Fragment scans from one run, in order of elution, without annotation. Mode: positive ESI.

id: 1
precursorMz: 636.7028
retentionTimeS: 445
peakList:
  123.0160: 2
  125.0669: 2
  165.0682: 2
  210.0935: 2
  211.0752: 1
  223.0753: 1
  296.3200: 1
  324.3532: 16
  325.3503: 3
  326.3606: 2
  328.3468: 1
  352.3848: 14
  353.3875: 2
  356.3793: 2
  381.4176: 1
  411.3534: 1
  423.3509: 1
  465.3553: 1
  618.6907: 7
  619.6930: 3
  633.4056: 3
  633.4478: 5
  634.1476: 1
  634.4343: 4
  634.5369: 1
  635.1358: 2
  636.7015: 100

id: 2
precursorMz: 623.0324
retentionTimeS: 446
peakList:
  269.9253: 4
  287.9341: 4
  289.9308: 5
  290.9165: 4
  331.9453: 11
  351.9499: 10
  353.9454: 4
  393.9640: 18
  395.9607: 4
  413.9726: 12
  415.9664: 14
  455.9824: 17
  457.9796: 6
  475.9890: 19
  477.9864: 34
  478.9842: 4
  540.0043: 93
  541.0067: 11
  558.0151: 29
  620.7071: 11
  621.4489: 5
  623.0321: 100

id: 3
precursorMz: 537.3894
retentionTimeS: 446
peakList:
  256.2495: 13
  282.2681: 4
  283.2551: 6
  311.2818: 9
  505.3627: 100
  506.3652: 40
  507.3729: 5
  534.4628: 6
  537.3911: 37

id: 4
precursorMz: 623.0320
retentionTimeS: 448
peakList:
  125.9664: 5
  269.9230: 4
  287.9348: 5
  289.9314: 7
  291.9283: 4
  331.9435: 10
  351.9516: 9
  353.9467: 4
  373.9560: 4
  393.9642: 19
  395.9587: 4
  413.9702: 13
  415.9668: 13
  455.9821: 18
  457.9785: 4
  475.9888: 19
  477.9857: 33
  478.9790: 4
  540.0036: 94
  541.0057: 11
  558.0149: 26
  620.7067: 14
  621.4481: 5
  623.0319: 100

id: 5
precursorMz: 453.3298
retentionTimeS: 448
peakList:
  187.0183: 100
  188.0211: 13
  453.3240: 13

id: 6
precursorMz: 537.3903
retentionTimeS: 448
peakList:
  256.2526: 6
  282.2665: 4
  311.2860: 6
  505.3633: 100
  506.3642: 31
  507.3706: 4
  537.3892: 34

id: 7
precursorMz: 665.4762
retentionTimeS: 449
peakList:
  160.0273: 1
  191.0854: 4
  193.1031: 3
  204.0952: 2
  205.0982: 2
  206.1377: 1
  209.0975: 2
  296.1444: 1
  311.2828: 2
  341.1645: 2
  359.0192: 1
  439.1996: 1
  469.3190: 2
  495.2632: 9
  496.2647: 6
  533.3502: 2
  551.3232: 5
  594.5046: 1
  607.3950: 4
  638.4848: 2
  647.4599: 4
  662.5082: 3
  663.4626: 14
  665.4769: 100

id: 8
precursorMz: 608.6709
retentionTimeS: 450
peakList:
  282.3049: 1
  296.3197: 21
  297.3237: 4
  300.3151: 2
  338.3692: 1
  352.3857: 19
  353.3887: 5
  356.3816: 2
  590.6594: 7
  591.6606: 3
  605.4695: 1
  606.6546: 2
  608.6696: 100

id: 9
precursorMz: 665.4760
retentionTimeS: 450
peakList:
  109.0746: 2
  149.1084: 2
  162.8867: 2
  163.0585: 1
  163.1250: 2
  166.0746: 2
  191.0839: 4
  193.1001: 3
  204.0943: 4
  206.1336: 2
  235.0747: 2
  256.1637: 1
  273.1662: 2
  311.2862: 2
  341.1605: 2
  383.2401: 2
  439.2015: 3
  495.2607: 13
  551.3264: 7
  552.3310: 3
  594.5094: 2
  607.3855: 2
  622.0273: 2
  637.4843: 2
  647.4706: 2
  662.4505: 3
  662.5045: 3
  662.7275: 1
  663.3757: 2
  663.4581: 14
  663.5112: 4
  665.4758: 100

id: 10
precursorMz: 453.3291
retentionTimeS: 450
peakList:
  187.0173: 100
  188.0194: 15
  450.3843: 5
  453.3267: 24

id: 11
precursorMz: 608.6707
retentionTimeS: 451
peakList:
  296.3200: 19
  297.3236: 5
  300.3170: 2
  301.3178: 1
  324.3508: 1
  338.3718: 1
  352.3852: 18
  353.3880: 6
  356.3810: 2
  590.6592: 6
  591.6628: 3
  606.6588: 2
  608.6703: 100

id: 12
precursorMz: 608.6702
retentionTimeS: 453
peakList:
  179.1248: 1
  282.2997: 1
  296.3205: 21
  297.3236: 4
  300.3164: 2
  324.3512: 2
  338.3648: 1
  352.3851: 18
  353.3875: 5
  354.3877: 1
  356.3832: 2
  590.6591: 7
  591.6649: 3
  606.6567: 2
  608.6700: 100

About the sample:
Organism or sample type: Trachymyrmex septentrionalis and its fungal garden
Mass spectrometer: impact HD
Latitude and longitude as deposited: 39.75 N, 74.58 W
Chamber: top
Extract: dichloromethane:methanol 2:1
Material: fungus garden
Data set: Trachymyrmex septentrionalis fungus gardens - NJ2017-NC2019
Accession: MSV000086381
